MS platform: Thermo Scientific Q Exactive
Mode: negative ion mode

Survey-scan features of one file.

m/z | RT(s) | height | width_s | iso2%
317.148 | 545 | 2.0e5 | 13 | -
359.150 | 545 | 1.7e5 | 13 | -
241.217 | 545 | 1.3e5 | 170 | -
365.167 | 545 | 1.1e5 | 10 | -
213.186 | 545 | 1.0e5 | 125 | -
265.148 | 545 | 1.0e5 | 17 | -
310.042 | 545 | 8.2e4 | 18 | -
319.097 | 545 | 7.2e4 | 6 | -
295.166 | 545 | 6.3e4 | 10 | -
274.097 | 545 | 6.1e4 | 17 | -
370.080 | 545 | 5.0e4 | 20 | -
246.066 | 547 | 3.0e5 | 18 | -
357.109 | 547 | 2.2e5 | 18 | -
317.102 | 547 | 2.1e5 | 11 | -
204.055 | 547 | 2.0e5 | 17 | -
265.075 | 547 | 1.7e5 | 168 | -
343.173 | 547 | 1.7e5 | 10 | -
228.064 | 547 | 1.6e5 | 17 | -
317.139 | 547 | 1.5e5 | 10 | -
246.028 | 547 | 1.5e5 | 14 | -
323.156 | 547 | 1.4e5 | 11 | -
293.176 | 547 | 1.4e5 | 22 | -
122.022 | 547 | 9.9e4 | 24 | -
190.043 | 547 | 9.0e4 | 8 | -
450.192 | 547 | 8.9e4 | 7 | -
250.112 | 547 | 7.5e4 | 8 | -
389.128 | 547 | 7.0e4 | 15 | -
136.991 | 547 | 6.6e4 | 59 | -
190.108 | 547 | 6.1e4 | 7 | -
198.075 | 547 | 5.3e4 | 14 | -
430.223 | 547 | 5.2e4 | 6 | -
188.046 | 548 | 2.8e5 | 18 | -
252.083 | 548 | 2.2e5 | 17 | -
215.065 | 548 | 1.9e5 | 24 | -
448.196 | 548 | 1.6e5 | 8 | -
268.122 | 548 | 8.7e4 | 18 | -
307.047 | 548 | 8.5e4 | 11 | -
318.055 | 548 | 8.3e4 | 17 | -
297.243 | 548 | 8.1e4 | 18 | -
89.926 | 548 | 7.1e4 | 8 | -
421.226 | 548 | 6.9e4 | 10 | -
282.252 | 548 | 6.9e4 | 18 | -
248.024 | 548 | 6.3e4 | 15 | -
95.976 | 548 | 5.4e4 | 14 | -
214.070 | 550 | 3.1e5 | 15 | -
112.052 | 550 | 3.0e5 | 38 | -
113.061 | 550 | 2.3e5 | 15 | -
143.071 | 550 | 2.0e5 | 155 | -
417.322 | 550 | 1.6e5 | 55 | -
276.044 | 550 | 1.5e5 | 18 | -
269.249 | 550 | 1.1e5 | 18 | -
150.002 | 550 | 1.0e5 | 202 | -
269.212 | 550 | 9.5e4 | 17 | -
121.014 | 550 | 8.3e4 | 15 | -
144.111 | 550 | 7.6e4 | 66 | -
138.987 | 550 | 7.3e4 | 18 | -
299.138 | 550 | 6.9e4 | 11 | -
99.047 | 550 | 5.6e4 | 32 | -
91.921 | 550 | 4.8e4 | 7 | -
381.115 | 550 | 4.1e4 | 11 | -
294.094 | 551 | 1.0e5 | 18 | -
325.184 | 551 | 1.0e5 | 22 | -
208.934 | 551 | 7.2e4 | 15 | -
289.080 | 551 | 7.1e4 | 13 | -
130.280 | 551 | 4.4e4 | 11 | -
253.217 | 552 | 1.6e5 | 20 | -
114.936 | 552 | 5.4e4 | 7 | -
76.031 | 552 | 4.2e4 | 6 | -
116.928 | 554 | 3.4e5 | 74 | -
243.062 | 554 | 5.4e4 | 10 | -
145.050 | 555 | 9.9e4 | 4 | -
294.010 | 555 | 5.3e4 | 8 | -
111.009 | 555 | 4.0e4 | 10 | -
332.145 | 556 | 3.3e5 | 30 | -
221.093 | 556 | 8.9e4 | 13 | -
166.051 | 556 | 8.6e4 | 42 | -
215.129 | 556 | 5.5e4 | 10 | -
288.155 | 556 | 4.7e4 | 17 | -
136.016 | 556 | 4.4e4 | 13 | -
211.134 | 556 | 4.4e4 | 49 | -
115.007 | 558 | 8.6e4 | 21 | -
140.963 | 559 | 1.5e5 | 24 | -
137.024 | 559 | 8.0e4 | 129 | -
148.952 | 559 | 6.3e4 | 21 | -
87.020 | 559 | 6.3e4 | 13 | -
109.041 | 561 | 9.1e4 | 142 | -
128.045 | 561 | 6.0e4 | 11 | -
101.061 | 562 | 3.6e5 | 34 | -
112.052 | 562 | 2.9e5 | 18 | -
94.005 | 562 | 8.0e4 | 20 | -
165.019 | 562 | 6.2e4 | 18 | -
156.965 | 562 | 5.0e4 | 24 | -
188.939 | 564 | 1.3e5 | 27 | -
86.000 | 564 | 1.2e5 | 140 | -
183.005 | 564 | 7.8e4 | 23 | -
240.964 | 564 | 4.4e4 | 13 | -
125.036 | 564 | 4.2e4 | 11 | -
164.005 | 564 | 4.1e4 | 11 | -
310.935 | 564 | 3.8e4 | 16 | -
139.088 | 564 | 3.8e4 | 13 | -
157.098 | 565 | 2.1e5 | 11 | -
270.942 | 565 | 9.5e4 | 25 | -
181.009 | 566 | 3.4e5 | 77 | -
134.895 | 566 | 2.9e5 | 17 | -
162.960 | 566 | 2.6e5 | 71 | -
256.996 | 566 | 7.5e4 | 17 | -
294.904 | 566 | 4.8e4 | 17 | -
204.971 | 568 | 2.3e5 | 23 | -
228.932 | 568 | 1.7e5 | 17 | -
246.981 | 568 | 1.2e5 | 74 | -
143.991 | 568 | 1.2e5 | 23 | -
246.898 | 568 | 5.7e4 | 21 | -
222.915 | 568 | 4.8e4 | 17 | -
123.989 | 569 | 7.9e4 | 20 | -
286.974 | 569 | 6.0e4 | 18 | -
219.077 | 571 | 9.6e4 | 15 | -
176.983 | 571 | 7.1e4 | 24 | -
116.929 | 572 | 4.0e5 | 18 | -
180.926 | 572 | 9.2e4 | 23 | -
131.071 | 572 | 8.0e4 | 21 | -
235.072 | 572 | 5.5e4 | 20 | -
145.050 | 574 | 8.0e4 | 24 | -
342.016 | 574 | 5.8e4 | 11 | -
147.946 | 574 | 4.8e4 | 27 | -
112.052 | 575 | 2.7e5 | 10 | -
265.148 | 575 | 9.5e4 | 20 | -
150.017 | 575 | 6.1e4 | 21 | -
307.047 | 575 | 5.4e4 | 17 | -
421.226 | 575 | 4.6e4 | 8 | -
294.179 | 575 | 4.4e4 | 15 | -
162.056 | 575 | 4.1e4 | 10 | -
214.070 | 576 | 2.5e5 | 17 | -
188.046 | 576 | 2.5e5 | 17 | -
252.083 | 576 | 2.2e5 | 13 | -
379.118 | 576 | 2.0e5 | 11 | 11
134.866 | 576 | 1.5e5 | 21 | -
120.020 | 576 | 9.2e4 | 21 | -
190.043 | 576 | 9.1e4 | 18 | -
103.004 | 576 | 8.0e4 | 6 | -
115.921 | 576 | 7.1e4 | 10 | -
250.111 | 576 | 7.0e4 | 7 | -
299.138 | 576 | 6.8e4 | 14 | -
365.167 | 576 | 6.3e4 | 10 | -
399.142 | 576 | 5.9e4 | 10 | -
134.973 | 576 | 5.5e4 | 13 | -
239.060 | 576 | 5.5e4 | 11 | -
174.056 | 576 | 5.1e4 | 10 | -
126.056 | 576 | 4.8e4 | 17 | -
127.041 | 576 | 4.7e4 | 7 | -
294.010 | 576 | 4.3e4 | 13 | -
125.899 | 578 | 2.1e5 | 18 | -
317.102 | 578 | 1.6e5 | 11 | -
359.150 | 578 | 1.2e5 | 13 | -
317.140 | 578 | 1.1e5 | 13 | -
343.172 | 578 | 1.1e5 | 14 | -
89.926 | 578 | 7.0e4 | 11 | -
318.055 | 578 | 5.8e4 | 17 | -
173.118 | 578 | 4.8e4 | 20 | -
276.044 | 579 | 1.9e5 | 13 | -
246.028 | 579 | 1.6e5 | 15 | -
268.122 | 579 | 1.5e5 | 14 | -
138.987 | 579 | 1.1e5 | 13 | -
136.863 | 579 | 9.2e4 | 14 | -
120.016 | 579 | 9.0e4 | 22 | -
354.102 | 579 | 7.0e4 | 14 | -
319.097 | 579 | 6.6e4 | 8 | -
389.128 | 579 | 6.2e4 | 7 | -
248.023 | 579 | 6.0e4 | 13 | -
180.041 | 579 | 4.6e4 | 14 | -
129.728 | 579 | 4.2e4 | 8 | -
312.038 | 579 | 4.1e4 | 20 | -
129.050 | 579 | 3.9e4 | 62 | -
281.249 | 581 | 2.5e5 | 20 | -
246.066 | 581 | 2.3e5 | 20 | -
284.268 | 581 | 2.0e5 | 24 | -
204.055 | 581 | 1.8e5 | 18 | -
140.964 | 581 | 1.4e5 | 23 | -
323.157 | 581 | 1.1e5 | 11 | -
448.196 | 581 | 9.7e4 | 10 | -
294.094 | 581 | 9.1e4 | 17 | -
262.185 | 581 | 8.3e4 | 11 | -
310.042 | 581 | 7.0e4 | 7 | -
99.009 | 581 | 6.7e4 | 40 | -
117.929 | 581 | 6.1e4 | 30 | -
192.105 | 581 | 5.3e4 | 11 | -
370.080 | 581 | 5.0e4 | 15 | -
171.083 | 581 | 4.7e4 | 13 | -
334.086 | 581 | 4.2e4 | 8 | -
228.064 | 582 | 1.9e5 | 13 | -
157.087 | 582 | 1.8e5 | 254 | -
328.069 | 582 | 7.9e4 | 20 | -
279.233 | 582 | 6.6e4 | 17 | -
165.041 | 582 | 5.1e4 | 8 | -
459.126 | 582 | 4.7e4 | 11 | -
158.989 | 582 | 4.3e4 | 57 | -
165.056 | 582 | 4.3e4 | 22 | -
286.058 | 582 | 4.0e4 | 14 | -
227.075 | 582 | 4.0e4 | 15 | -
117.056 | 583 | 1.0e5 | 116 | -
136.040 | 583 | 6.1e4 | 14 | -
